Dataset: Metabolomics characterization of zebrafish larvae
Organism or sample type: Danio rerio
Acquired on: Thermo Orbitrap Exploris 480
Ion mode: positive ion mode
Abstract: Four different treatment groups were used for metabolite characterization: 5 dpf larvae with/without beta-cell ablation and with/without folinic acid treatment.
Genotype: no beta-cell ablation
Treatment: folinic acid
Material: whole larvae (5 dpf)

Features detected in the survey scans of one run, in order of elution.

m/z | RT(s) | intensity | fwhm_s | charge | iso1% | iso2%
197.092 | 177 | 1.8e5 | 11 | - | - | -
330.337 | 177 | 1.7e5 | 5 | 1 | 25 | -
652.412 | 177 | 1.5e5 | 6 | 1 | 29 | -
851.563 | 177 | 8.4e4 | 16 | - | - | -
629.547 | 177 | 8.3e4 | 22 | - | - | -
364.142 | 177 | 8.0e4 | 8 | - | - | -
310.311 | 177 | 7.7e4 | 10 | - | - | -
383.331 | 179 | 1.3e5 | 10 | 1 | 24 | -
746.533 | 180 | 3.8e5 | 22 | - | - | -
316.212 | 180 | 2.3e5 | 4 | 1 | 18 | -
238.094 | 180 | 1.1e5 | 17 | - | - | -
89.107 | 180 | 6.5e4 | 23 | - | - | -
476.307 | 181 | 5.3e5 | 17 | 1 | 22 | -
302.086 | 181 | 2.1e5 | 19 | - | - | -
850.560 | 181 | 1.5e5 | 22 | - | - | -
433.284 | 181 | 1.3e5 | 21 | - | - | -
321.156 | 181 | 1.1e5 | 5 | - | - | -
334.059 | 181 | 9.1e4 | 17 | - | - | -
263.142 | 182 | 1.6e5 | 5 | - | - | -
855.579 | 182 | 6.6e4 | 15 | - | - | -
432.280 | 183 | 6.4e5 | 25 | - | - | -
880.591 | 183 | 2.0e5 | 20 | 1 | 51 | -
788.546 | 183 | 1.7e5 | 27 | - | - | -
389.258 | 183 | 1.5e5 | 28 | - | - | -
242.092 | 184 | 7.2e4 | 5 | - | - | -
302.207 | 184 | 6.6e4 | 9 | - | - | -
97.040 | 184 | 1.7e5 | 35 | - | - | -
854.575 | 185 | 1.5e5 | 17 | - | - | -
274.274 | 185 | 1.3e5 | 8 | - | - | -
550.341 | 185 | 7.1e4 | 29 | - | - | -
296.096 | 186 | 4.6e5 | 19 | - | - | -
327.201 | 186 | 2.3e5 | 37 | 1 | 15 | -
603.535 | 186 | 1.5e5 | 17 | 1 | 43 | -
678.471 | 186 | 1.2e5 | 25 | - | - | -
247.094 | 186 | 1.2e5 | 46 | - | - | -
371.228 | 186 | 1.0e5 | 39 | - | - | -
296.215 | 186 | 9.6e4 | 5 | - | - | -
349.183 | 186 | 8.4e4 | 6 | - | - | -
336.326 | 186 | 8.4e4 | 11 | - | - | -
112.051 | 186 | 1.6e5 | 54 | - | - | -
480.426 | 186 | 1.4e5 | 15 | 1 | 31 | -
419.373 | 186 | 1.4e5 | 18 | - | - | -
371.101 | 186 | 1.3e5 | 17 | 1 | 34 | -
469.400 | 186 | 1.3e5 | 22 | - | - | -
524.452 | 186 | 8.4e4 | 15 | - | - | -
387.112 | 186 | 8.4e4 | 11 | - | - | -
631.193 | 187 | 1.2e5 | 15 | - | - | -
116.071 | 187 | 1.0e5 | 41 | - | - | -
870.564 | 187 | 9.1e4 | 16 | - | - | -
437.403 | 187 | 7.9e4 | 17 | - | - | -
345.232 | 188 | 1.4e5 | 36 | - | - | -
322.097 | 189 | 7.5e4 | 8 | - | - | -
628.195 | 190 | 6.3e5 | 17 | 1 | 57 | 41
546.488 | 191 | 8.1e4 | 28 | - | - | -
223.064 | 191 | 8.1e4 | 15 | - | - | -
346.234 | 191 | 1.2e5 | 9 | - | - | -
258.060 | 191 | 9.2e4 | 29 | - | - | -
355.070 | 191 | 6.8e4 | 16 | - | - | -
732.482 | 191 | 6.5e4 | 17 | - | - | -
436.400 | 192 | 2.9e5 | 19 | - | - | -
420.405 | 192 | 1.2e5 | 15 | 1 | 28 | -
305.157 | 193 | 1.2e5 | 23 | - | - | -
397.329 | 193 | 1.6e5 | 16 | - | - | -
270.191 | 193 | 1.1e5 | 21 | - | - | -
406.389 | 193 | 9.9e4 | 17 | - | - | -
284.207 | 195 | 1.5e5 | 21 | - | - | -
446.375 | 195 | 7.9e4 | 18 | 1 | 37 | -
283.175 | 195 | 6.2e5 | 35 | 1 | 14 | -
190.064 | 195 | 4.1e5 | 26 | - | - | -
261.131 | 195 | 2.7e5 | 20 | - | - | -
443.385 | 196 | 3.9e5 | 21 | - | - | -
864.575 | 197 | 3.7e5 | 23 | - | - | -
89.071 | 197 | 9.1e4 | 19 | - | - | -
872.580 | 197 | 1.3e5 | 14 | 1 | 54 | -
213.153 | 197 | 8.0e4 | 19 | - | - | -
840.568 | 198 | 1.3e5 | 44 | 1 | 48 | -
444.388 | 198 | 1.2e5 | 21 | - | - | -
217.105 | 199 | 6.8e5 | 27 | - | - | -
454.389 | 199 | 2.2e5 | 14 | 1 | 35 | -
414.358 | 199 | 1.4e5 | 22 | - | - | -
233.079 | 199 | 9.0e4 | 17 | - | - | -
108.056 | 200 | 5.8e5 | 40 | - | - | -
240.181 | 200 | 3.5e5 | 17 | - | - | -
865.578 | 200 | 2.3e5 | 22 | - | - | -
226.165 | 200 | 1.9e5 | 21 | - | - | -
830.557 | 200 | 7.8e4 | 16 | 1 | 65 | -
538.468 | 200 | 6.7e4 | 17 | 1 | 35 | -
762.491 | 202 | 6.8e4 | 12 | - | - | -
471.416 | 202 | 1.7e5 | 12 | 1 | 38 | -
137.047 | 202 | 9.5e4 | 21 | - | - | -
129.066 | 202 | 7.3e4 | 26 | - | - | -
898.595 | 205 | 2.8e5 | 14 | 1 | 59 | -
494.442 | 205 | 1.2e5 | 20 | 1 | 34 | -
794.594 | 205 | 1.0e5 | 17 | 1 | 45 | -
203.139 | 205 | 9.9e4 | 18 | - | - | -
87.625 | 205 | 9.9e4 | 9 | - | - | -
664.456 | 205 | 9.6e4 | 23 | 1 | 35 | -
652.353 | 205 | 8.6e4 | 10 | 1 | 31 | -
442.389 | 205 | 7.3e4 | 12 | - | - | -
790.560 | 206 | 5.9e5 | 23 | 1 | 50 | 15
605.551 | 206 | 1.3e5 | 23 | 1 | 47 | -
746.570 | 206 | 1.2e5 | 39 | 1 | 54 | -
177.112 | 206 | 1.2e5 | 24 | - | - | -
776.516 | 206 | 8.3e4 | 33 | - | - | -
458.807 | 206 | 7.4e4 | 14 | 2 | 68 | -
746.499 | 206 | 7.4e4 | 12 | - | - | -
866.581 | 206 | 7.0e4 | 21 | - | - | -
216.087 | 206 | 3.3e5 | 23 | 1 | 13 | -
433.389 | 206 | 3.1e5 | 20 | 1 | 26 | -
800.522 | 206 | 1.3e5 | 14 | 1 | 47 | -
706.508 | 206 | 1.0e5 | 42 | 1 | 47 | -
196.154 | 206 | 9.9e4 | 16 | - | - | -
247.166 | 206 | 9.3e4 | 25 | - | - | -
856.547 | 206 | 8.5e4 | 12 | 1 | 60 | -
173.078 | 207 | 5.7e5 | 18 | - | - | -
182.139 | 207 | 9.5e4 | 13 | - | - | -
148.039 | 208 | 1.9e5 | 45 | - | - | -
271.072 | 208 | 9.0e4 | 23 | - | - | -
202.073 | 208 | 6.8e4 | 23 | - | - | -
450.415 | 209 | 5.9e5 | 21 | - | - | -
638.337 | 209 | 4.2e5 | 16 | 1 | 36 | -
621.311 | 209 | 3.3e5 | 17 | 1 | 36 | -
133.086 | 209 | 1.3e5 | 25 | - | - | -
666.369 | 209 | 1.1e5 | 18 | - | - | -
568.318 | 209 | 9.1e4 | 5 | - | - | -
143.081 | 209 | 7.2e4 | 22 | - | - | -
185.038 | 211 | 1.1e5 | 20 | - | - | -
598.387 | 211 | 9.0e4 | 12 | - | - | -
596.371 | 211 | 8.2e4 | 11 | - | - | -
318.181 | 211 | 9.7e4 | 23 | - | - | -
569.317 | 211 | 7.2e4 | 10 | 2 | 51 | -
89.060 | 213 | 3.1e5 | 22 | - | - | -
456.405 | 213 | 5.8e5 | 12 | 1 | 37 | -
244.081 | 213 | 3.0e5 | 12 | - | - | -
451.419 | 213 | 1.8e5 | 20 | 1 | 14 | -
572.371 | 213 | 1.7e5 | 16 | - | - | -
346.331 | 213 | 1.5e5 | 34 | 1 | 19 | -
464.386 | 213 | 1.5e5 | 12 | - | - | -
882.610 | 213 | 1.1e5 | 24 | 1 | 46 | -
313.075 | 213 | 9.3e4 | 42 | - | - | -
227.175 | 213 | 9.1e4 | 31 | - | - | -
169.126 | 213 | 9.1e4 | 18 | - | - | -
663.454 | 213 | 7.9e4 | 18 | - | - | -
568.398 | 213 | 7.9e4 | 15 | - | - | -
130.086 | 213 | 6.8e4 | 15 | - | - | -
480.345 | 214 | 5.4e5 | 10 | 1 | 25 | -
590.322 | 214 | 2.0e5 | 13 | - | - | -
260.054 | 214 | 7.1e4 | 11 | - | - | -
816.641 | 214 | 6.8e4 | 27 | - | - | -
267.157 | 215 | 1.1e5 | 10 | - | - | -
136.062 | 215 | 4.4e5 | 54 | - | - | -
391.284 | 215 | 1.1e5 | 16 | - | - | -
479.345 | 215 | 7.8e4 | 23 | - | - | -
228.098 | 215 | 6.9e4 | 52 | - | - | -
118.086 | 216 | 5.6e5 | 55 | 1 | 6 | -
184.073 | 216 | 1.7e5 | 15 | - | - | -
183.149 | 216 | 1.4e5 | 27 | - | - | -
544.339 | 217 | 4.0e5 | 18 | - | - | -
784.491 | 217 | 2.3e5 | 15 | - | - | -
590.382 | 217 | 2.2e5 | 10 | 1 | 32 | -
449.801 | 217 | 1.8e5 | 9 | 2 | 66 | -
549.375 | 217 | 1.6e5 | 12 | - | - | -
852.598 | 217 | 1.5e5 | 12 | - | - | -
364.100 | 217 | 1.1e5 | 29 | - | - | -
186.058 | 217 | 8.1e4 | 48 | - | - | -
591.325 | 217 | 7.0e4 | 12 | - | - | -
434.807 | 217 | 6.7e4 | 10 | 2 | 59 | -
190.097 | 217 | 5.8e5 | 31 | - | - | -
79.021 | 217 | 4.7e5 | 16 | - | - | -
221.092 | 217 | 1.2e5 | 18 | - | - | -
236.091 | 217 | 1.1e5 | 13 | - | - | -
321.315 | 217 | 1.0e5 | 8 | - | - | -
383.400 | 217 | 9.2e4 | 7 | - | - | -
178.086 | 217 | 9.0e4 | 7 | - | - | -
121.076 | 217 | 8.2e4 | 22 | - | - | -
464.314 | 218 | 1.1e5 | 8 | - | - | -
188.103 | 219 | 2.3e5 | 24 | - | - | -
522.407 | 219 | 8.9e4 | 8 | - | - | -
412.793 | 219 | 6.7e4 | 7 | - | - | -
543.328 | 219 | 3.4e5 | 18 | - | - | -
371.208 | 219 | 1.0e5 | 7 | - | - | -
785.494 | 219 | 9.8e4 | 16 | - | - | -
408.791 | 219 | 9.2e4 | 12 | - | - | -
798.564 | 219 | 8.7e4 | 17 | - | - | -
548.372 | 220 | 4.8e5 | 13 | - | - | -
439.301 | 220 | 3.9e5 | 12 | - | - | -
466.330 | 220 | 3.6e5 | 8 | 1 | 23 | -
545.343 | 220 | 1.2e5 | 20 | - | - | -
222.084 | 220 | 1.1e5 | 16 | - | - | -
421.799 | 220 | 9.8e4 | 7 | - | - | -
522.304 | 220 | 9.0e4 | 10 | - | - | -
824.578 | 220 | 9.0e4 | 16 | - | - | -
546.355 | 221 | 2.6e5 | 16 | 1 | 34 | -
452.314 | 221 | 1.3e5 | 10 | - | - | -
853.603 | 221 | 7.5e4 | 11 | - | - | -
522.396 | 222 | 7.4e4 | 5 | - | - | -
94.729 | 223 | 1.1e5 | 14 | - | - | -
399.785 | 223 | 8.0e4 | 12 | - | - | -
536.371 | 224 | 2.8e5 | 9 | 1 | 25 | -
528.308 | 224 | 1.1e5 | 18 | 1 | 39 | -
